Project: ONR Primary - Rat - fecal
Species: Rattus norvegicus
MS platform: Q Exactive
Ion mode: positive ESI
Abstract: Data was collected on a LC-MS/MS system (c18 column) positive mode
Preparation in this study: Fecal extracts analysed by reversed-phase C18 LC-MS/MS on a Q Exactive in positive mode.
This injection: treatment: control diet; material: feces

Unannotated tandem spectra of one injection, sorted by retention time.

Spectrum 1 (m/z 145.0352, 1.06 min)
dominant (30-100%) | 84.960; 122.019
intermediate (5-30%) | 98.060; 102.970; 120.981; 121.966
minor (0-5%) | 118.065

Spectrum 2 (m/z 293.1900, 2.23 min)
dominant (30-100%) | 293.186
intermediate (5-30%) | 72.081; 84.081; 86.097
minor (0-5%) | 57.084; 104.909; 129.103

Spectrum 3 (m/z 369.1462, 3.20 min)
dominant (30-100%) | 369.146
intermediate (5-30%) | 352.117

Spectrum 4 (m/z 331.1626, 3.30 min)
dominant (30-100%) | 331.161
intermediate (5-30%) | 86.097; 93.070; 107.086; 147.081; 147.117; 267.175; 285.185; 303.195; 323.990
minor (0-5%) | 63.997; 93.904; 94.073; 109.101; 109.975

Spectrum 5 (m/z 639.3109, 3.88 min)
dominant (30-100%) | 212.066; 224.066; 345.155; 389.146; 514.228
intermediate (5-30%) | 140.068; 261.862; 470.239

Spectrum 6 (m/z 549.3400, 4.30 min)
dominant (30-100%) | 299.176; 300.183
intermediate (5-30%) | 72.052; 95.086; 175.109; 278.076; 301.188; 425.259
minor (0-5%) | 50.024

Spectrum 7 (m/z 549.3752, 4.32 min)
dominant (30-100%) | 549.369
intermediate (5-30%) | 128.861; 300.183; 506.987
minor (0-5%) | 90.867

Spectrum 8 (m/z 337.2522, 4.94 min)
dominant (30-100%) | 209.133; 227.143; 319.242; 337.255
intermediate (5-30%) | 145.101; 157.102; 159.117; 171.117; 185.133; 197.132; 199.148; 210.136; 211.148; 223.149; 225.164; 241.159; 263.181; 293.227; 320.245
minor (0-5%) | 81.070; 107.086; 183.117; 255.174

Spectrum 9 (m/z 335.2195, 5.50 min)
dominant (30-100%) | 335.223
intermediate (5-30%) | 59.937; 95.086; 105.069; 107.086; 123.080; 134.877; 145.102; 145.882; 147.118; 165.091; 169.102; 171.118; 180.039; 183.806; 209.134; 211.149; 271.205; 289.216; 317.229

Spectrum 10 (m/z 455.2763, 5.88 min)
dominant (30-100%) | 455.273
intermediate (5-30%) | 81.070; 95.086; 107.086; 109.101; 111.082; 119.086; 121.101; 147.116; 161.133
minor (0-5%) | 52.034; 85.065; 115.972; 175.147

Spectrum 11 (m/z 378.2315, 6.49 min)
dominant (30-100%) | 319.195; 337.205; 355.216
intermediate (5-30%) | 338.209

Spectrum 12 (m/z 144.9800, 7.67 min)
dominant (30-100%) | 121.966
intermediate (5-30%) | 62.930; 103.956
minor (0-5%) | 144.982
